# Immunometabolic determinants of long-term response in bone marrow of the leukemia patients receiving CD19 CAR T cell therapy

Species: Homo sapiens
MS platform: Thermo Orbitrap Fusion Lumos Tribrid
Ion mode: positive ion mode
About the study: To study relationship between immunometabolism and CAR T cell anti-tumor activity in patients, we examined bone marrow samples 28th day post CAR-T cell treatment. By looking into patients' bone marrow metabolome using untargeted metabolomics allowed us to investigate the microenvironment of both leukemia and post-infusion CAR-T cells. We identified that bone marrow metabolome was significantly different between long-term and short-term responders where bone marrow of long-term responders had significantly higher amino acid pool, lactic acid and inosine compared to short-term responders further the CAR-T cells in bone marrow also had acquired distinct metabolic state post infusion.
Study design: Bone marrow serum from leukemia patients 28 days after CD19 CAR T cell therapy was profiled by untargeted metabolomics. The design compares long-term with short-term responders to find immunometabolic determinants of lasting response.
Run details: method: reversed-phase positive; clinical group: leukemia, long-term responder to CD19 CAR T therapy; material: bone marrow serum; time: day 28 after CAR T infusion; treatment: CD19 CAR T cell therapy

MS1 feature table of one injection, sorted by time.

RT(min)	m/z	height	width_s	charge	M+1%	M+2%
14.12	125.9862	1.6e6	11	1	4	-
14.12	100.5103	8.9e5	6	-	-	-
14.13	164.9940	1.5e6	71	1	5	-
14.13	138.9860	1.3e6	10	-	-	-
14.16	111.0202	1.3e6	3	-	-	-
14.16	111.9683	7.4e5	6	-	-	-
14.17	153.9979	1.5e6	68	-	-	-
14.17	114.9714	1.5e6	8	-	-	-
14.17	115.9640	1.1e6	24	-	-	-
14.17	140.9820	1.0e6	15	-	-	-
14.17	188.9978	7.7e5	67	-	-	-
14.17	161.0028	6.8e5	58	1	10	14
14.19	111.0202	1.1e6	3	-	-	-
14.22	138.9860	1.4e6	4	-	-	-
14.22	143.0395	1.2e6	4	-	-	-
14.30	140.9820	1.4e6	9	-	-	-
14.35	114.9714	1.2e6	6	-	-	-
14.36	143.0395	1.1e6	34	-	-	-
14.36	148.9770	8.3e5	9	-	-	-
14.36	138.9860	1.7e6	10	-	-	-
14.36	149.9665	1.2e6	64	-	-	-
14.40	114.9714	1.2e6	31	-	-	-
14.40	130.0079	1.1e6	7	-	-	-
14.40	148.9770	7.7e5	7	-	-	-
14.40	126.1364	7.3e5	6	-	-	-
14.51	169.9773	2.9e6	24	-	-	-
14.56	139.9874	1.1e6	5	-	-	-
14.56	126.1364	6.8e5	5	-	-	-
14.56	115.9640	7.4e5	21	-	-	-
14.56	148.9770	7.2e5	19	-	-	-
14.57	138.9860	2.0e6	11	-	-	-
14.58	130.0079	1.1e6	12	-	-	-
14.62	126.1365	7.7e5	12	-	-	-
14.64	138.9860	2.0e6	4	-	-	-
14.65	139.9873	1.0e6	7	-	-	-
14.66	130.0079	1.1e6	9	-	-	-
14.69	125.9862	1.6e6	24	-	-	-
14.79	140.9820	1.8e6	29	1	9	-
14.82	167.9771	4.1e6	61	-	-	-
14.82	125.9862	1.7e6	6	-	-	-
14.85	126.1364	7.4e5	5	-	-	-
14.87	116.9661	1.1e6	22	-	-	-
14.89	128.9508	3.8e6	2	-	-	-
14.89	141.9586	3.7e6	2	-	-	-
14.89	141.9784	2.9e6	38	-	-	-
14.89	138.9861	2.5e6	11	-	-	-
14.89	140.9820	2.0e6	5	-	-	-
14.89	130.0079	1.2e6	8	-	-	-
14.89	217.9596	1.1e6	33	-	-	-
14.91	195.1227	1.9e6	66	1	8	6
14.91	126.1364	1.0e6	5	-	-	-
14.91	126.0913	7.2e5	5	-	-	-
14.91	239.1491	7.2e5	59	-	-	-
